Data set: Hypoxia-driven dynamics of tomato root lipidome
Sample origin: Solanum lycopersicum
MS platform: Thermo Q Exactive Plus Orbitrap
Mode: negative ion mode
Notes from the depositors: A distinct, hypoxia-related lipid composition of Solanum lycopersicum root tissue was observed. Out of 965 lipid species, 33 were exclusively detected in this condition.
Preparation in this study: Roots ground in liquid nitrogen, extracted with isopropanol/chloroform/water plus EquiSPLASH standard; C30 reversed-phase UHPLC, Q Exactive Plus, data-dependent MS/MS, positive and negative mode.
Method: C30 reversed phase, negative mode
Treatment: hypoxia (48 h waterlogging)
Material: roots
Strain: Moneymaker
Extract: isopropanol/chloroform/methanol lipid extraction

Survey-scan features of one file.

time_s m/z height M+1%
1372 112.987 1.4e5 -
1372 218.877 1.4e5 -
1372 224.880 1.3e5 -
1372 259.901 1.0e5 -
1372 160.892 7.2e4 -
1372 333.856 7.1e4 -
1372 214.909 6.9e4 -
1373 103.039 1.3e5 -
1373 162.892 9.4e4 -
1373 280.898 6.5e4 -
1373 113.925 4.1e5 -
1373 222.878 3.3e5 -
1373 216.879 1.9e5 -
1373 210.916 1.2e5 -
1373 187.888 6.4e4 -
1374 118.923 3.5e5 -
1374 100.924 2.0e5 -
1374 118.925 1.6e5 -
1374 221.878 1.4e5 -
1374 147.920 1.0e5 -
1374 145.926 7.6e4 -
1374 101.923 6.5e4 -
1374 188.887 6.3e4 -
1375 113.024 1.2e5 -
1375 180.972 8.0e4 -
1375 112.989 7.5e4 -
1375 114.933 2.6e5 -
1375 220.877 2.2e5 -
1375 756.663 6.6e4 -
1376 822.644 3.4e5 56
1377 868.634 1.8e5 57
1377 754.657 4.4e5 54
1377 149.936 4.1e5 -
1377 112.945 1.8e5 -
1377 928.701 1.7e5 59
1377 679.567 1.4e5 54
1377 146.927 8.3e4 -
1377 290.866 6.4e4 -
1377 341.857 6.0e4 -
1378 112.980 1.9e5 -
1378 114.988 1.2e5 -
1379 113.023 1.9e5 -
1379 763.603 9.0e4 50
1381 116.920 3.0e5 -
1381 599.541 8.6e4 47
1383 113.023 1.2e5 -
1383 112.980 7.8e4 -
1385 146.922 1.6e5 -
1388 840.648 1.1e5 53
1390 112.946 7.8e4 -
1392 113.024 9.2e4 -
1393 112.980 1.1e5 -
1395 112.946 1.1e5 -
1395 158.990 6.7e4 -
1395 134.893 1.4e5 -
1396 726.662 1.7e5 50
1398 112.980 1.6e5 -
1398 100.924 1.3e5 -
1399 113.022 1.6e5 -
1399 852.648 1.2e5 51
1400 112.945 2.0e5 -
1401 134.893 3.2e5 -
1401 200.858 1.4e5 -
1401 599.541 7.1e4 -
1401 663.572 5.2e5 47
1401 113.925 3.0e5 -
1401 189.920 2.8e5 -
1401 158.990 1.0e5 -
1401 180.972 8.6e4 -
1401 682.636 7.6e4 57
1403 271.016 1.6e5 -
1403 138.018 1.3e5 -
1403 159.893 6.8e4 -
1403 220.877 2.1e5 -
1403 218.877 1.1e5 -
1403 333.856 7.1e4 -
1404 222.878 2.8e5 -
1404 160.973 2.3e5 -
1404 114.933 2.2e5 -
1404 160.917 2.0e5 -
1404 336.855 9.9e4 18
1404 188.887 6.4e4 -
1404 142.928 3.2e5 -
1404 219.878 1.9e5 -
1404 216.879 1.8e5 -
1404 221.878 1.2e5 -
1404 294.950 1.1e5 -
1404 162.892 9.7e4 -
1404 738.662 8.9e4 52
1404 259.901 7.1e4 -
1404 118.935 7.0e4 -
1404 160.892 6.9e4 -
1405 117.935 5.8e5 -
1405 117.927 5.0e5 -
1405 156.980 4.3e5 5
1405 149.936 4.1e5 -
1405 258.901 3.7e5 -
1405 113.925 3.3e5 -
1405 133.922 3.2e5 10
1405 248.960 3.0e5 -
1405 118.923 2.6e5 -
1405 117.918 2.1e5 -
1405 101.932 2.0e5 -
1405 224.880 1.5e5 -
1405 197.962 1.4e5 -
1405 210.916 1.0e5 -
1405 916.701 1.0e5 55
1405 187.888 6.4e4 -
1406 113.023 2.4e5 -
1406 112.980 1.9e5 -
1406 213.910 1.8e5 -
1406 112.987 1.6e5 -
1406 131.914 1.4e5 -
1406 145.930 1.3e5 -
1406 130.928 1.3e5 -
1406 190.887 8.6e4 -
1406 334.855 7.8e4 -
1406 156.894 6.7e4 -
1406 330.857 6.4e4 -
1406 114.988 1.3e5 -
1406 112.989 8.4e4 -
1406 290.866 6.5e4 -
1407 112.946 1.8e5 -
1410 112.945 2.0e5 -
1411 146.922 1.5e5 -
1411 212.849 7.9e4 -
1411 112.981 1.5e5 -
1412 112.980 1.8e5 -
1412 113.987 5.7e5 -
1412 231.931 2.1e5 -
1413 149.936 4.1e5 -
1413 142.928 1.7e5 -
1413 113.024 1.6e5 -
1413 112.946 1.6e5 -
1413 143.070 6.1e4 -
1414 116.919 5.5e5 -
1414 117.935 3.9e5 -
1416 145.922 5.1e5 -
1417 134.894 2.5e5 -
1417 768.672 9.8e4 56
1417 836.660 6.8e4 48
1418 156.980 3.7e5 -
1419 117.935 5.2e5 -
1419 433.369 1.8e5 -
1419 137.023 8.9e4 -
1419 134.920 7.9e4 -
1420 134.893 3.3e5 -
1420 113.925 3.2e5 -
1420 159.978 2.7e5 -
1420 142.928 2.6e5 -
1420 117.918 2.0e5 -
1420 136.890 1.3e5 -
1420 726.662 1.0e5 57
1420 145.922 5.8e5 -
1420 156.980 4.0e5 -
1420 100.924 1.6e5 7
1420 112.980 1.4e5 -
1420 160.978 9.7e4 -
1420 317.006 6.5e4 -
1421 113.023 2.1e5 -
1421 271.016 1.6e5 -
1422 248.960 2.3e5 6
1422 112.945 1.4e5 -
1422 197.962 1.0e5 -
1422 294.950 7.6e4 -
1423 113.987 4.7e5 -
1423 112.946 1.2e5 -
1426 738.662 1.8e5 49
1428 113.023 1.1e5 -
1428 112.980 7.6e4 -
1431 146.922 1.7e5 -
1432 113.987 3.6e5 -
1434 828.649 2.1e5 58
1434 134.893 1.5e5 -
1437 613.557 4.9e5 43
1437 112.980 1.6e5 -
1437 138.018 1.5e5 -
1437 148.918 9.2e4 -
1438 942.717 1.5e5 56
1438 158.990 1.1e5 -
1439 271.016 2.8e5 9
1440 117.935 4.9e5 -
1440 113.023 2.5e5 -
1441 294.950 1.7e5 -
1441 221.878 1.2e5 -
1441 180.972 1.1e5 -
1441 290.866 9.0e4 -
1441 287.866 6.5e4 -
1442 189.920 2.6e5 -
1442 197.962 1.9e5 -
1442 216.879 1.9e5 -
1442 280.898 1.4e5 15
1442 259.901 1.1e5 -
1442 214.909 6.9e4 -
1442 184.889 6.7e4 -
1442 213.910 2.5e5 15
1442 112.980 2.1e5 -
1442 112.945 1.9e5 -
1442 200.858 1.7e5 -
1442 218.877 1.3e5 -
1442 336.856 1.2e5 -
1442 162.892 9.3e4 -
1442 190.888 9.2e4 -
1442 342.855 7.8e4 -
1442 257.908 7.0e4 -
1442 199.850 6.5e4 20
1443 149.936 4.9e5 -
1443 113.023 2.5e5 -
1443 341.857 8.0e4 -
1443 160.892 7.8e4 -
1443 330.857 7.7e4 -
1443 159.893 6.7e4 -
1443 319.873 6.3e4 -
1445 100.924 1.7e5 -
1445 334.855 8.7e4 -
1445 146.926 7.9e4 -
1446 222.878 3.1e5 -
1447 224.880 1.5e5 -
1447 210.916 1.4e5 -
1447 130.928 1.3e5 -
1447 317.006 8.0e4 -
1447 927.730 6.8e4 80
1447 288.865 6.4e4 -
1448 134.893 4.3e5 -
1448 156.980 4.2e5 5
1448 113.925 3.6e5 -
1448 118.923 3.4e5 -
1448 133.922 3.1e5 9
1448 160.917 2.5e5 -
1448 101.932 2.3e5 12
1448 220.877 2.3e5 -
1448 219.878 2.2e5 -
1448 136.890 1.5e5 -
1448 134.921 8.9e4 -
1448 333.856 7.6e4 -
1448 188.887 7.3e4 -
1449 142.928 3.0e5 -
1449 114.933 2.5e5 -
1449 113.024 2.5e5 -
1449 228.905 1.7e5 -
1449 131.914 1.5e5 13
1449 145.930 1.3e5 -
1449 118.935 8.1e4 -
1449 101.923 6.4e4 -
1449 156.894 6.2e4 -
1449 335.856 6.2e4 -
1450 258.901 4.3e5 -
1450 639.572 8.9e4 61
1453 134.893 3.8e5 -
1453 112.981 1.8e5 -
1454 187.888 6.4e4 -
1455 112.980 1.8e5 -
1456 117.935 3.7e5 -
1456 212.849 8.8e4 -
1456 683.599 1.1e5 50
1457 696.651 2.4e5 47
1457 112.945 1.7e5 -
1457 147.920 1.0e5 -
1458 146.922 1.7e5 -
1458 752.677 9.8e4 61
1461 885.683 4.2e5 58
1461 113.023 1.3e5 -
1462 112.946 1.0e5 -
1464 861.680 7.3e4 49
1465 112.945 1.5e5 -
1465 113.987 4.7e5 -
1466 859.667 2.3e5 54
1467 134.893 3.4e5 -
1468 113.987 5.7e5 -
1468 113.925 2.5e5 -
1468 206.850 6.8e4 -
1470 145.049 2.3e5 -
1470 209.849 6.8e4 -
1471 117.935 5.3e5 -
1471 628.576 1.3e5 20
1471 740.678 1.2e5 59
1471 158.990 1.2e5 -
1471 236.083 8.8e4 14
1473 112.981 1.9e5 -
1473 117.918 1.7e5 -
1473 128.034 8.9e4 -
1473 330.857 8.8e4 16
1474 133.922 2.9e5 -
1474 189.920 2.5e5 -
1474 200.858 2.1e5 -
1474 259.901 1.3e5 -
1474 639.572 7.9e4 60
1474 210.848 6.8e4 -
1474 335.856 6.7e4 -
1474 187.888 6.7e4 -
1474 336.856 1.4e5 -
1474 280.898 1.2e5 16
1474 333.856 1.1e5 -
1474 334.855 1.0e5 -
1474 160.892 6.5e4 -
1476 113.023 2.3e5 -
1476 112.944 1.4e5 -
1477 138.018 1.4e5 -
1479 112.945 2.1e5 -
1480 973.748 9.3e4 63
1481 212.849 9.3e4 -
1482 112.980 2.3e5 -
1483 627.572 5.2e5 42
1483 159.978 2.8e5 -
1483 135.894 7.3e4 -
1483 112.946 2.0e5 -
1484 134.921 7.8e4 -
1485 156.980 4.0e5 -
1485 118.923 2.7e5 -
1485 113.024 2.5e5 -
1485 114.933 2.3e5 -
1485 112.980 2.3e5 -
1485 114.988 1.4e5 -
1485 145.926 6.3e4 -
1486 113.925 3.2e5 -
1486 213.910 2.4e5 -
1486 210.916 1.4e5 -
1486 710.667 8.9e4 52
1486 214.909 7.1e4 -
1487 142.928 2.8e5 -
1487 101.932 1.9e5 -
1487 131.914 1.5e5 8
1487 130.928 1.3e5 -
1488 160.973 2.0e5 -
1488 118.935 7.3e4 -
1488 160.892 6.2e4 -
1488 113.022 2.3e5 -
1488 433.369 2.1e5 31
1488 844.740 8.1e4 40
1492 885.683 4.5e5 61
1492 873.683 1.1e5 66
1493 146.922 1.6e5 -
1494 113.023 2.5e5 -
1494 112.946 1.4e5 -
1494 180.972 1.1e5 -
1495 116.919 5.7e5 -
1496 197.962 2.2e5 -
1496 294.950 2.0e5 13
1496 228.905 1.9e5 -
1496 158.990 1.0e5 -
1496 284.867 6.2e4 -
1497 117.935 4.9e5 -
1497 271.016 3.8e5 7
1497 112.945 2.1e5 -
1497 290.866 9.7e4 -
1497 317.006 7.6e4 -
1497 280.898 2.2e5 10
1497 113.022 1.4e5 -
1497 259.901 1.0e5 -
1497 330.857 8.2e4 14
1497 288.865 6.2e4 -
1498 116.920 5.5e5 -
1498 145.930 1.1e5 -
1498 754.693 6.3e4 67
1499 112.980 2.0e5 -
1499 112.981 1.8e5 -
1500 158.990 9.0e4 -
1501 112.946 1.5e5 -
1502 710.667 8.9e4 46
1502 117.935 2.8e5 -
1502 112.980 1.8e5 -
1502 722.471 7.6e4 93
1503 146.922 1.4e5 -
1503 868.680 7.0e4 56
1506 165.040 6.6e4 -
1506 112.946 1.7e5 -
1506 239.059 1.2e5 -
1506 313.079 9.8e4 17
1507 113.024 1.3e5 -
1508 116.920 4.2e5 -
1509 149.936 5.0e5 -
1509 146.922 1.7e5 -
1509 260.916 1.0e5 -
1509 147.920 9.8e4 -
1509 216.853 7.7e4 -
1510 222.878 4.6e5 -
1510 220.877 2.9e5 -
1510 224.880 1.9e5 -
1510 221.878 1.9e5 5
1510 218.877 1.6e5 -
1510 899.698 1.5e5 65
1510 190.888 1.4e5 -
1510 160.892 8.9e4 -
1510 187.888 8.9e4 -
1510 188.887 8.2e4 -
1510 163.839 6.6e4 -
1510 186.887 6.3e4 -
1512 197.962 3.4e5 -
1512 219.878 3.1e5 -
1512 216.879 2.7e5 -
1513 271.016 5.1e5 8
1513 116.920 4.6e5 -
1513 117.935 4.5e5 -
1513 280.898 1.7e5 -
1513 117.918 1.4e5 -
1514 243.953 7.3e4 -
1515 112.946 2.0e5 -
1515 146.922 1.5e5 -
1517 887.698 4.8e5 65
1517 138.018 1.6e5 -
